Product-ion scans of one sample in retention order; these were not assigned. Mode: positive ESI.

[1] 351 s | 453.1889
strong (>30%): 453.188
medium (5-30%): 119.088 275.091 235.146 272.874 210.895 239.086 181.034 131.005 194.081 135.083 266.138 225.114 228.978 246.011 229.086 217.162 105.072

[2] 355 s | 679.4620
strong (>30%): 679.460
medium (5-30%): 420.218 449.215 548.835 436.062 459.889 151.008 323.113 352.071 304.212 482.165 540.637 438.196 556.307 252.884 136.079 419.159 371.988

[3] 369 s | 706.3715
strong (>30%): 437.195 438.198
medium (5-30%): 287.200 286.179 317.180 287.179 454.048 439.185 324.401 115.040 233.078 554.218 251.142 456.674 239.031 693.038 451.083 183.153

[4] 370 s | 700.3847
strong (>30%): 286.181
medium (5-30%): 287.185 437.197
weak (<5%): 438.190 232.111 233.078 115.036 300.111 288.205 386.110 583.047 244.747 534.746 258.150 285.200 286.285 254.077 283.159

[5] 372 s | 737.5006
strong (>30%): 737.499
medium (5-30%): 437.193 453.183 438.205 147.003 231.091 206.064 361.923 345.999 117.099 297.166 487.505 343.227 218.152 554.246 726.122 258.146 733.490

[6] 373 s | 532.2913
strong (>30%): 437.193 438.197 119.087
medium (5-30%): 439.202 135.080 303.122 118.090 440.202 236.043 203.087 379.792 312.208 337.115 135.017 87.049 335.154 151.009 275.111

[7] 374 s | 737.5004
strong (>30%): 737.504 437.193
medium (5-30%): 438.198 548.336 438.241 314.142 707.948 360.160 373.023 612.404 695.510 697.052 188.961 332.173 644.909 401.450 440.197 445.716

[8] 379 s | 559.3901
strong (>30%): 272.202 288.196 270.185 289.200
medium (5-30%): 273.203 294.184 271.189 292.167 272.244 290.201
weak (<5%): 284.203 274.205 162.056 399.326 268.859 443.474 176.920 284.951

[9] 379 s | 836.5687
strong (>30%): 294.183
medium (5-30%): 295.185 292.169 565.379 310.177
weak (<5%): 312.191 566.379 293.172 563.361 235.903 540.762 580.970 652.886 276.958 313.191 151.005 267.229 311.169

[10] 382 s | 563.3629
strong (>30%): 294.184
medium (5-30%): 292.165 273.199 272.198 289.198 295.189 471.807 475.315 339.936 273.091 307.132 318.999 563.362 457.227 495.257 276.163 356.213 228.053

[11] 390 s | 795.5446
strong (>30%): 795.544
medium (5-30%): 321.161 542.047 259.160 234.181 378.986 141.091 700.994 150.022 223.111 224.896 510.223 700.900 176.136 211.155 191.022 326.980 446.232

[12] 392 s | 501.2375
strong (>30%): 335.153 409.190 353.162 336.154
medium (5-30%): 410.198 317.140 318.144 403.197 180.187 131.004 335.075 393.193 98.979 184.952 201.123 206.975 227.176 457.269

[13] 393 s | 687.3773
strong (>30%): 409.192
medium (5-30%): 410.192 335.153 353.164 336.161 317.142 354.174 411.202 339.148 595.328 514.250 336.210 539.276
weak (<5%): 412.190 335.078 153.071 226.102 388.218

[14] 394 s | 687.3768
strong (>30%): 409.188
medium (5-30%): 353.162 335.156 595.320 135.088 335.223 169.009 289.326 147.003 310.962 413.229 639.302 112.058 418.308 445.053 242.101 411.198 164.928

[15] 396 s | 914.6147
strong (>30%): 320.198
medium (5-30%): 321.202 618.410 617.415 319.187 320.247
weak (<5%): 703.149 322.384 465.943 322.149 429.190 299.247 619.410 318.174 321.090 327.656 634.107 362.222

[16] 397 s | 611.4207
strong (>30%): 298.216 314.211 299.220 315.215
medium (5-30%): 313.237 378.070 175.040 173.076 609.330 371.179 121.077 177.074 379.142 316.186 171.955 372.897 440.966 296.210

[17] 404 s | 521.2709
strong (>30%): 351.138 379.167 205.082
medium (5-30%): 149.017 149.095 158.109 437.008 350.811 354.837 233.108 104.993 165.089 201.103 232.972 97.119 229.077 234.111 305.122

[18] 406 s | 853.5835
strong (>30%): 853.586
medium (5-30%): 312.148 199.042 283.824 148.022 521.274 703.433 563.041 211.146 668.994 187.113 260.977 140.042 104.111 738.419 559.279 849.627 472.959

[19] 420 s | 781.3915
strong (>30%): 689.337 132.101 691.349 537.224
medium (5-30%): 690.351 409.165 555.244 171.144 51.934 278.163 153.128 93.069 422.932 554.255 260.156 391.167 374.418 359.280

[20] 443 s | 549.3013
strong (>30%): 379.171
medium (5-30%): 380.174 233.114 549.298 145.048 379.087 382.178 104.993 120.968 105.007 184.110 365.110 149.035 240.977 263.046 294.878 527.151 275.124

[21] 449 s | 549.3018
strong (>30%): 379.172
medium (5-30%): 104.992 380.172 233.112 149.018 261.174 380.231 215.108 60.051 105.034 233.230 106.002 172.997 199.113 151.071 276.161 297.071 288.128

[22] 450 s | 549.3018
strong (>30%): 379.171
medium (5-30%): 380.175 233.113 104.993 151.049 381.195 197.115 549.307 105.993 217.106 268.218 234.114 233.166 275.118 149.020 382.890 477.271 257.173

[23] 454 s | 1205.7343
strong (>30%): 701.410 702.413
medium (5-30%): 527.320 703.411 528.327 276.118 619.336 333.112 702.472 120.082 1123.990 223.111 340.181 923.372 387.304 796.363 549.284 563.197

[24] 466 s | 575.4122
strong (>30%): 575.412
medium (5-30%): 180.145 289.199 133.090 358.957 271.185 125.038 243.307 341.176 458.980 381.177 448.167 249.118 169.025 402.196 261.125 379.165 167.141

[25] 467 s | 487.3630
strong (>30%): 487.360
medium (5-30%): 180.930 140.061 178.046 242.000 212.874 205.115 105.068 406.934 429.231 402.244 86.096 361.069 242.984 319.067 441.237 372.153 190.043

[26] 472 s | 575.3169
strong (>30%): 379.170
medium (5-30%): 380.175 233.111 104.994 311.253 150.024 139.098 213.010 283.262 311.228
weak (<5%): 275.091 118.086 203.178 215.101 575.322 91.040 481.044 234.120

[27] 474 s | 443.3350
strong (>30%): 443.334
medium (5-30%): 239.969 169.022 301.790 181.128 177.089 138.057 245.167 131.004 228.043 340.315 284.233 252.246 256.829 124.940 177.044 288.198 290.152

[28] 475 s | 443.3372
strong (>30%): 443.333
medium (5-30%): 123.120 283.260 218.083 109.067 97.103 259.224 278.860 297.163 332.173 253.178 340.324 184.169 102.094 245.111 311.288 426.365 284.267

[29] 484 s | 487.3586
strong (>30%): 487.359
medium (5-30%): 132.105 168.062 133.083 158.968 407.166 357.244 86.094 165.060 176.070 138.171 96.954 158.915 333.123 377.304 443.134 161.002 432.738

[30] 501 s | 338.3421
strong (>30%): 224.128
medium (5-30%): 336.246 225.133 119.086 120.045 93.067 209.132 135.072 195.090 239.098 178.120 225.812 150.091 150.106 203.178 209.883 128.104 160.070

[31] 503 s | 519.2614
strong (>30%): 519.260
medium (5-30%): 363.172 307.105 245.856 364.177 473.340 431.227 407.159 310.023 281.902 177.092 461.363 110.072 401.315 243.074 271.218 281.168 459.354

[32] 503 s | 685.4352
strong (>30%): 353.266 685.440
medium (5-30%): 354.269 372.237 641.461 412.773 337.167 355.267 353.318 643.018 358.764 205.106 549.483 245.890 213.109 444.873 656.013 553.362

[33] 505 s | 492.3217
strong (>30%): 363.173 419.233 307.110 475.297 420.240 353.267 139.075
medium (5-30%): 435.278 364.176 167.071 162.050 185.078 354.267 490.315 489.290 381.144 183.069 203.095

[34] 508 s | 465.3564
strong (>30%): 465.355
medium (5-30%): 368.351 463.282 311.296 187.954 249.965 117.965 353.225 328.308 102.092 186.972 121.103 120.047 354.241 183.065 364.146 312.727
weak (<5%): 135.002

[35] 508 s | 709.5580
strong (>30%): 379.282 353.266
medium (5-30%): 354.271 380.288 379.336 378.334 572.505 295.325 332.293 381.279 259.861 355.282 186.947 201.033 364.385 381.343 378.832 193.796

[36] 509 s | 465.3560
strong (>30%): 465.355
medium (5-30%): 368.354
weak (<5%): 353.232 226.042 311.293 85.070 427.100 102.088 463.320 150.095 122.098 354.236 431.205 352.944 355.241 133.083 368.392 292.242

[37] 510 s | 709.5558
strong (>30%): 353.269 379.280 380.283
medium (5-30%): 441.408 504.188 236.123 420.853 707.398 283.135 350.301 241.035 351.250 523.483 233.187 337.166 378.356 384.135 384.213

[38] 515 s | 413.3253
strong (>30%): 413.324
medium (5-30%): 299.285 357.279 139.077 166.012 121.064 94.077 95.088 140.148 121.108 299.260 136.134 375.154 327.072 84.085 204.140 215.032 99.084

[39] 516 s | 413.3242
strong (>30%): 413.325
medium (5-30%): 380.307 214.152 149.095 327.082 223.046 299.261 109.104 309.324 97.062 391.177 135.120 163.148 301.116 161.131 181.953 190.021 131.004

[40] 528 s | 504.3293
strong (>30%): 504.328 254.137 444.306 208.134 393.210 236.124
medium (5-30%): 392.201 306.174 190.124 181.121 502.322 445.323 332.185 108.054 209.129 162.134 133.106 184.887

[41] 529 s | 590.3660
strong (>30%): 590.367
medium (5-30%): 530.345 588.356 190.157 262.140 280.156 470.321 528.323 419.223 218.151 174.133 309.326 140.066 179.108 532.363 260.127 418.292 281.154

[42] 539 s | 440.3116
strong (>30%): 440.311
medium (5-30%): 184.889 209.118 126.959 237.111 161.002 164.155 164.930 230.149 255.089 161.136 207.880 207.138 401.128 135.120 185.883 403.296 177.105

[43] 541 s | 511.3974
strong (>30%): 511.399
medium (5-30%): 157.114 509.357 175.098 65.003 394.297 140.071 150.092 217.116 378.763 273.081 466.330 475.107 509.407 401.244 248.133 220.133 377.054

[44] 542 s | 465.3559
strong (>30%): 465.357
medium (5-30%): 353.232 93.950 140.115 107.050 365.833 184.888 233.130 417.455 308.206 434.859 437.138 193.028 204.134 288.192 354.331 172.036 306.220

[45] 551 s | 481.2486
strong (>30%): 481.249
medium (5-30%): 149.132 184.884 213.094 145.100 115.051 413.290 425.180 231.248 253.140 171.078 119.086 356.955 376.757 403.844 413.137 134.942 257.125

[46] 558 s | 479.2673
strong (>30%): 479.273
medium (5-30%): 125.071 239.181 211.085 408.170 477.376 134.122 147.042 179.191 146.912 269.172 347.798 186.885 137.094 306.164 139.117 182.194 477.323

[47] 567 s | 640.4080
strong (>30%): 640.405
medium (5-30%): 87.045 423.889 261.170 207.110 144.077 251.145 408.230 538.374 200.123 234.078 429.334 258.159 363.255 311.165 415.253 593.628 637.962

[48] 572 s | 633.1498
strong (>30%): 633.148 631.398 223.063 572.387
medium (5-30%): 293.182 266.138 630.405 356.073 211.100 355.080 570.375 372.102 284.079 79.886 310.174 285.015 460.273 212.097

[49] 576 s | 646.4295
strong (>30%): 646.428
medium (5-30%): 644.414 280.156 234.149 586.412 474.291 262.144 281.157 534.311 223.096 205.085 207.135 587.419 263.153 535.311 435.285 216.111 391.209

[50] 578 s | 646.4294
strong (>30%): 646.429
medium (5-30%): 586.405 280.153 262.144 534.301 234.149 644.420 474.284 587.408 207.137 533.337 590.404 588.421 223.092 260.162 535.309
weak (<5%): 362.154 241.109

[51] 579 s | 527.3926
strong (>30%): 527.393
medium (5-30%): 525.290 184.893 225.221 137.059 301.117 143.108 525.379 179.145 253.169 385.176 448.423 465.531 153.128 263.230 472.311 421.098 162.904

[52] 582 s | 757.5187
strong (>30%): 757.519
medium (5-30%): 117.092 186.126 233.180 755.593 753.458 401.253 244.162 427.310 755.538 187.124 206.144 113.132 291.212 650.652 240.838 313.195 261.167

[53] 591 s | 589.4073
strong (>30%): 199.131 200.133
medium (5-30%): 413.267 414.270 349.993 201.134 213.100 566.372 587.542 153.132 301.167 197.120 125.057 83.085 553.787 415.273 586.489 176.138

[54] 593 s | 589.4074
strong (>30%): 199.130
medium (5-30%): 200.134 413.267 587.611 286.146 533.408 258.151 403.400 587.547 199.095 399.282 490.349 255.159 263.130 412.256 431.424 310.303 560.426

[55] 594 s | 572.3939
strong (>30%): 572.393 248.126 400.247
medium (5-30%): 512.367 460.267 332.209 513.362 346.202 317.137 461.271 159.128 276.151 284.817 248.079 163.153 295.185 266.142 342.767

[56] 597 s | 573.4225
strong (>30%): 573.420 331.236
medium (5-30%): 461.298 177.088 460.262 247.107 400.254 283.115 359.229 512.380 202.125 176.075 197.128 386.203 363.167 519.855 118.090 152.108

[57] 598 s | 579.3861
strong (>30%): 579.386 577.370
medium (5-30%): 243.297 465.244 420.185 468.272 288.192 284.810 130.068 118.086 400.379 329.198 216.925 577.520 347.179 311.183 393.725 467.268

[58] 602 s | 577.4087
strong (>30%): 577.404 407.278 575.408
medium (5-30%): 237.144 363.254 408.279 465.237 575.359 465.263 364.150 531.006 429.289 294.145 468.266 151.134 168.924 238.153 410.011

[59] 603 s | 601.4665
strong (>30%): 601.467
medium (5-30%): 260.161 599.430 285.821 536.457 249.180 179.138 293.790 200.951 255.121 269.009 471.107 259.130 582.927 443.298 221.126 281.105 498.283

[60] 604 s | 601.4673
strong (>30%): 601.464
medium (5-30%): 259.130 157.879 551.516 320.869 148.957 190.904 415.654 124.966 334.249 553.376 581.608 322.164 421.259 311.169 279.179 145.069 262.177

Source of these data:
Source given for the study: Homo sapiens
MS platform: maXis
Preparation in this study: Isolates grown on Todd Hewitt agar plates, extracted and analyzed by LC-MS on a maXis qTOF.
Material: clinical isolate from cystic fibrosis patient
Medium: Todd Hewitt agar
Dataset: CF Strains Todd Hewitt Agar
MassIVE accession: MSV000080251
